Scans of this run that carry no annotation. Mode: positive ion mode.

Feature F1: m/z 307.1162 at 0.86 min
# m/z,int
70.0656,8
137.0710,12
155.0526,6
194.0142,6
251.0348,10
286.8846,6
295.3543,7
303.3387,8
307.1206,100

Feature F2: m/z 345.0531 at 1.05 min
# m/z,int
219.0768,14
271.0534,5
299.0455,6
301.0642,8
317.0550,100
335.0923,19

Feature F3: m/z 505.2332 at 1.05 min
# m/z,int
80.0877,6
84.0679,6
84.9603,61
102.9705,11
211.1427,9
219.0903,18
267.1005,9
285.1112,36
295.0967,13
299.0624,7
303.1216,18
303.3420,8
313.1070,100
331.1143,32

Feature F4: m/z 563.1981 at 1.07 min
# m/z,int
204.7920,4
234.0906,4
303.3186,8
337.0855,7
343.0766,100
353.0598,15
357.0800,7
377.8722,4
535.2050,20

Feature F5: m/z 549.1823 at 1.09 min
# m/z,int
108.1406,5
217.7458,12
232.9412,5
260.1169,5
323.0734,6
343.0770,100
353.0617,15
359.7233,6
442.2561,5
521.1861,11

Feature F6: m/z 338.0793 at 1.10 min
# m/z,int
70.0660,13
80.9111,7
141.9952,10
153.0655,11
158.1497,7
167.1180,12
219.0771,19
227.0119,17
245.0242,14
253.0634,59
267.0429,8
269.0580,33
271.0736,100
287.0689,18
297.0540,29
303.3189,7
315.0631,67
326.2125,6

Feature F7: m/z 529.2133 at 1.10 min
# m/z,int
70.0658,11
137.0707,9
165.1382,7
193.1336,24
211.1442,5
218.8512,5
218.8721,6
224.0032,7
235.0187,6
291.0825,7
307.0773,6
309.0927,11
337.0873,65
351.1031,6
360.1397,6
388.1353,4
501.2181,100
529.2110,5

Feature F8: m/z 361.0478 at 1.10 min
# m/z,int
209.0006,15
227.0117,6
315.0434,6
333.0531,100
361.0482,4

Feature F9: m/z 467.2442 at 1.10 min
# m/z,int
51.9150,4
53.9994,5
65.9585,5
84.9330,5
166.9399,5
219.0757,8
219.1010,10
275.0700,5
403.2279,12
421.2383,6
431.2218,5
449.2332,14
467.2445,100

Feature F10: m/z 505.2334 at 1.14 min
# m/z,int
84.9602,63
102.9702,7
155.9505,4
219.1737,6
219.1981,9
267.1018,6
285.1118,43
295.0968,14
303.1222,20
313.1070,100
331.1167,39
477.2032,10

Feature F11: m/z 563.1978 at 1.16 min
# m/z,int
303.3383,4
337.0868,7
343.0767,100
353.0602,11
371.0726,6
535.2050,19

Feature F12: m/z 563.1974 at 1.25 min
# m/z,int
337.0875,8
343.0766,100
353.0606,15
371.0706,5
535.2034,18

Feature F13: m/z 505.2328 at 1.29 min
# m/z,int
84.9602,64
102.9703,9
219.1040,6
267.1020,7
285.1128,34
295.0960,9
303.1228,17
313.1069,100
331.1170,27
477.2036,9

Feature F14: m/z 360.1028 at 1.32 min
# m/z,int
70.0657,14
111.0348,6
111.0500,6
168.0137,7
190.8215,6
193.1329,25
196.0078,8
205.9934,8
206.2090,6
219.0950,26
224.0030,16
235.0189,6
239.7753,6
253.0298,8
291.0807,12
303.3276,8
309.0908,18
337.0870,100

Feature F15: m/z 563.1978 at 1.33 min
# m/z,int
337.0880,8
343.0768,100
353.0608,16
371.0732,5
535.2041,19

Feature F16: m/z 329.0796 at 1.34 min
# m/z,int
84.9602,6
267.0791,11
281.0589,4
283.0749,9
285.0892,19
301.0290,4
301.0858,100
311.0678,9
319.0965,38
329.0808,15

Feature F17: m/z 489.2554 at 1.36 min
# m/z,int
66.0682,5
74.0969,15
125.0611,4
193.1330,17
251.1245,8
269.1334,12
279.1194,6
287.1453,21
297.1293,100
303.3433,5
315.1398,44
329.8907,5
479.2701,8

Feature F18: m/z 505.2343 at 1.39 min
# m/z,int
84.9601,68
102.9705,10
267.1022,5
285.1121,40
295.0951,10
303.1221,22
313.1068,100
331.1169,33

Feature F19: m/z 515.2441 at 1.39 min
# m/z,int
138.0155,5
185.8550,5
228.8581,5
244.1102,6
303.3398,9
341.0802,9
451.2277,18
497.2313,15
515.2444,100

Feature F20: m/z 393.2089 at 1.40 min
# m/z,int
116.0320,3
161.0750,3
216.0881,8
240.0867,7
292.6785,3
300.1071,6
309.0918,11
322.9281,3
350.6841,3
393.2083,100

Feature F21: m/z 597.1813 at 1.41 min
# m/z,int
135.0357,4
217.0395,5
303.3251,9
325.0673,5
327.0810,5
343.0763,100
353.0611,16
371.0726,7
569.1885,11

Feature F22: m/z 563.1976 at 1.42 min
# m/z,int
337.0874,9
343.0768,100
353.0610,14
371.0716,5
535.2039,18

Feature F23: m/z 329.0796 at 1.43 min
# m/z,int
84.9603,9
267.0779,11
283.0740,10
285.0891,13
301.0857,100
311.0690,7
319.0962,41
329.0795,14

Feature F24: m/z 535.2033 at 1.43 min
# m/z,int
63.9203,5
71.9526,4
166.8415,4
168.0132,4
303.3290,5
315.0665,35
331.2419,4
343.0769,100
361.0882,7
363.7564,4
480.0062,5
507.1942,6
535.2056,21

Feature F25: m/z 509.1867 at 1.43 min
# m/z,int
219.1009,16
317.0598,100
317.1286,5
318.0646,6
509.1850,14

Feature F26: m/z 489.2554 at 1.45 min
# m/z,int
115.9513,4
167.0489,4
193.1340,15
199.9581,4
217.9944,25
244.0710,5
251.1237,8
254.1237,7
269.1335,12
279.1187,9
287.1447,28
297.1294,100
303.3113,5
303.3471,6
315.1398,49
479.2705,8

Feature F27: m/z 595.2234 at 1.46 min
# m/z,int
91.0097,6
198.1846,5
204.9966,8
217.0242,15
217.0503,26
272.0015,5
301.0294,6
303.3159,8
337.0854,16
341.0806,20
356.0641,6
357.0911,16
375.1033,100
385.0844,12
459.0727,5
502.1634,6
549.2177,9
567.2333,31

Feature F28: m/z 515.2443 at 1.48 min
# m/z,int
219.2182,15
303.3342,5
323.1198,8
341.0818,11
345.1731,5
423.2336,6
451.2272,15
469.2376,9
497.2327,18
515.2452,100

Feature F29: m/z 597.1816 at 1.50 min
# m/z,int
217.0406,10
343.0770,100
353.0606,20
371.0716,7
517.2210,4
569.1874,12

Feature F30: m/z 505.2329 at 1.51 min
# m/z,int
84.9602,66
102.9706,9
267.1011,5
285.1120,35
295.0967,10
303.1226,21
313.1067,100
331.1172,29

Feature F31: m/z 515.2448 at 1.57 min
# m/z,int
51.0041,4
119.0647,3
217.2372,20
303.3137,4
323.1183,6
341.0816,10
451.2278,17
469.2365,10
479.2272,4
497.2320,20
515.2449,100

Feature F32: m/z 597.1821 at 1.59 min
# m/z,int
343.0768,100
353.0619,14
371.0721,7
517.2242,6
569.1853,11

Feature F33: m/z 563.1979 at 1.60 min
# m/z,int
325.0660,4
337.0874,8
343.0768,100
353.0613,16
371.0722,5
535.2034,19

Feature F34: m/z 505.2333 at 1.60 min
# m/z,int
84.9602,63
102.9706,7
267.1008,4
285.1124,39
295.0971,7
303.1224,22
313.1070,100
331.1171,27

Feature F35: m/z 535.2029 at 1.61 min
# m/z,int
217.0997,22
288.0693,5
303.3427,4
325.0679,4
343.0768,100
535.2033,27

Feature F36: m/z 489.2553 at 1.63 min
# m/z,int
193.1340,14
217.0313,16
217.0575,6
251.1234,10
269.1346,9
279.1188,7
287.1447,21
297.1294,100
303.3202,4
315.1401,44
479.2683,6
489.2544,5

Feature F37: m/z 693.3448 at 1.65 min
# m/z,int
137.0704,6
154.9690,5
193.1328,11
219.1032,16
303.9431,4
309.0930,6
473.7234,4
483.2072,5
501.2192,100

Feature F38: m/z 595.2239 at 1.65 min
# m/z,int
204.9981,8
216.9303,16
272.0027,5
300.0219,6
301.0294,4
303.3241,6
314.0863,7
337.0865,13
339.0824,5
341.0811,6
357.0918,20
375.1028,100
385.0857,13
461.1841,7
549.2160,6
567.2314,31

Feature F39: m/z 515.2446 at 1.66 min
# m/z,int
64.0138,3
303.3198,6
305.1064,5
323.1165,8
341.0813,9
386.1707,4
423.2341,6
449.1435,4
451.2275,16
469.2383,11
479.2225,8
497.2357,22
515.2445,100

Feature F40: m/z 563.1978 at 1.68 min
# m/z,int
337.0873,8
343.0767,100
353.0607,15
371.0718,5
535.2038,19

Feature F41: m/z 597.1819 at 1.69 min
# m/z,int
216.9576,5
343.0767,100
353.0614,17
371.0725,6
569.1887,11

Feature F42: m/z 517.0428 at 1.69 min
# m/z,int
175.0222,6
219.1088,24
219.1310,9
225.7487,6
255.0671,10
286.9973,7
288.9785,7
299.0011,11
310.9994,77
312.9791,31
326.9951,100
330.9894,66
343.0759,77
354.9883,69
381.0070,15
440.2348,7
483.2602,7
496.2728,7

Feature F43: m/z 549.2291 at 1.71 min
# m/z,int
219.1088,21
250.7992,6
250.8288,7
323.1185,13
341.0825,23
485.2073,15
503.2238,7
531.2158,23
549.2296,100

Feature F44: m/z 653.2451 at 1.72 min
# m/z,int
217.1917,12
343.0767,100
409.1235,25
427.1344,19
569.1844,5

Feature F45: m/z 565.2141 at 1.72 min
# m/z,int
218.9821,9
343.0768,100
345.0782,4
353.0594,12
371.0696,5
537.2173,17

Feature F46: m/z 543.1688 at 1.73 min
# m/z,int
216.9449,5
216.9699,22
271.0525,5
299.0476,11
300.0506,6
303.3306,6
317.0581,100
317.1007,4
318.0617,10
543.1710,5

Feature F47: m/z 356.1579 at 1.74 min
# m/z,int
57.0532,3
73.0471,6
91.0577,9
217.0239,20
262.8839,3
286.0097,6
317.0592,19
342.0820,6
356.1572,100

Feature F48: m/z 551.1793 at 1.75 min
# m/z,int
217.0006,20
270.0576,5
288.0728,5
297.0726,4
303.3332,8
307.1029,4
325.0656,8
325.1144,10
343.0769,100

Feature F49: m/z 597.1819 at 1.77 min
# m/z,int
325.0663,5
343.0768,100
353.0609,14
371.0713,11
569.1876,12

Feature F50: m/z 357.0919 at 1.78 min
# m/z,int
91.0576,11
94.0771,5
164.1188,6
213.0657,6
287.0081,6
313.0160,5
314.7938,4
318.0612,6
325.0685,5
329.0493,10
334.7626,4
343.0768,100

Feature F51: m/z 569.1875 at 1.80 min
# m/z,int
217.2735,28
272.7444,4
303.3167,7
342.9927,8
343.0765,100
361.0021,7
569.1833,17

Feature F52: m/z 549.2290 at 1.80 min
# m/z,int
137.1425,5
219.1089,13
305.1094,10
323.1191,8
331.8623,5
341.0809,18
343.0758,9
409.9473,6
513.2062,7
531.2200,18
549.2297,100

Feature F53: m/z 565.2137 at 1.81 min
# m/z,int
218.9984,7
343.0767,100
353.0613,13
537.2205,13

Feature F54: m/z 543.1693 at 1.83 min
# m/z,int
70.0658,5
219.1266,12
299.0492,11
300.0514,5
303.3262,6
317.0584,100
318.0616,13
543.1651,4

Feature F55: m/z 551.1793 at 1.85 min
# m/z,int
219.1219,11
270.0602,5
307.1028,7
325.0659,9
325.1139,9
343.0768,100

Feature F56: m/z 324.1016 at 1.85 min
# m/z,int
283.0746,7
301.0859,100
319.0966,40

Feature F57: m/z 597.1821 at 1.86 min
# m/z,int
343.0767,100
353.0609,16
569.1874,12

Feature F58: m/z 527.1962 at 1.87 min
# m/z,int
219.1231,15
283.0770,10
301.0857,100
303.3359,6
319.0963,54
324.1010,6
527.1951,6

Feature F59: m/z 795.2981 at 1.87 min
# m/z,int
143.1850,5
188.9477,6
218.9118,10
218.9354,22
303.3426,6
343.0763,100
569.1882,28

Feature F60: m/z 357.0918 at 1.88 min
# m/z,int
70.0657,4
73.0473,6
91.0575,13
219.1198,19
227.0846,6
287.0069,10
301.0851,9
303.3246,8
318.0605,8
329.0491,18
343.0767,100
357.0908,6

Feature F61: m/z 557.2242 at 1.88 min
# m/z,int
249.0262,4
266.0762,5
285.1060,8
303.1183,69
303.3371,10
313.1029,100
318.0592,6
321.1287,19
331.1147,27

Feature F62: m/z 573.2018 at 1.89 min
# m/z,int
283.0753,9
301.0455,4
301.0858,100
303.3228,5
319.0964,39
329.0814,31
347.0901,8

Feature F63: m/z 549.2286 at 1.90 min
# m/z,int
61.0238,4
217.1894,8
259.1021,2
277.1128,3
303.3271,3
305.1074,6
323.1180,11
341.0815,23
368.1557,3
372.1490,3
386.1659,3
457.2179,6
458.2024,3
485.2115,11
503.2232,8
513.2063,7
531.2175,22
549.2299,100

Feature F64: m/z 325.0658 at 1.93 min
# m/z,int
55.9298,10
63.0123,9
113.9680,11
177.9977,21
180.0121,17
181.9933,13
196.0079,17
218.7620,33
270.0604,41
279.0609,17
288.0702,46
297.0705,56
301.0858,18
302.0890,100
303.3233,15
307.1128,14
320.0999,50
325.0706,80

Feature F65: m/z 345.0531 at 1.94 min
# m/z,int
167.1065,13
218.9652,9
271.0532,6
299.0489,8
301.0641,8
317.0579,100
317.1187,4

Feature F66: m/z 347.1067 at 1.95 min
# m/z,int
139.0844,24
196.0940,6
217.0449,5
219.1089,9
258.0584,7
301.0643,5
319.0738,100
329.0970,5
347.1075,97

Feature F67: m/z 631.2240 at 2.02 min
# m/z,int
138.9221,6
210.9830,8
216.9663,48
299.0153,17
300.0216,10
303.0468,6
303.3074,6
303.3400,8
310.2413,7
350.8601,6
373.0662,7
391.0772,100
409.0867,75
432.1096,6
501.9333,6
598.7601,6
603.2266,12
629.2569,6

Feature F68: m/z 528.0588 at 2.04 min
# m/z,int
233.8332,4
303.3178,10
303.3518,4
342.9897,100
361.0006,75
366.0054,32
366.8884,4
385.0013,7
396.9991,9
420.9990,11

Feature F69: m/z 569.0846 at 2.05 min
# m/z,int
80.9572,5
94.0327,5
95.9747,6
139.0836,6
224.9253,5
303.3250,7
342.9897,100
361.0008,67
366.0073,35
384.9962,6
397.0023,7
419.8202,6
420.9992,7
428.2406,5
450.4721,5

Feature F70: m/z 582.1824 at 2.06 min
# m/z,int
57.0164,4
57.0196,4
217.8818,13
217.9074,15
270.8620,5
303.3188,9
317.0588,7
345.0945,6
356.0693,100
356.1163,9
554.2590,6
560.3110,5

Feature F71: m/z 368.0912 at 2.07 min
# m/z,int
219.1163,9
322.0852,10
340.0968,100
345.0941,6
358.1070,29

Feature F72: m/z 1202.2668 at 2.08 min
# m/z,int
303.3105,8
338.0541,4
342.9889,8
356.0693,25
361.0004,5
479.0533,5
594.0248,92
595.0279,100
608.1107,42
721.7127,4
756.0718,9
757.0812,15
770.1579,19

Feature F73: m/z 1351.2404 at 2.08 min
# m/z,int
301.3139,4
303.3214,11
342.9898,11
360.9998,7
594.0246,59
595.0296,100
756.0809,8
757.0779,12
919.1431,6

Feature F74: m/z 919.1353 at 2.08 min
# m/z,int
303.3391,7
342.9889,23
361.0010,13
594.0298,15
595.0296,100
757.0725,4

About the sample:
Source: Staphylococcus
Instrument: Q Exactive HF
Preparation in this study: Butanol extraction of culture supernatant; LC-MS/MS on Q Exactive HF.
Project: Staphylococcus epidermidis antimicrobial peptides and heterologous BGC knockout
Repository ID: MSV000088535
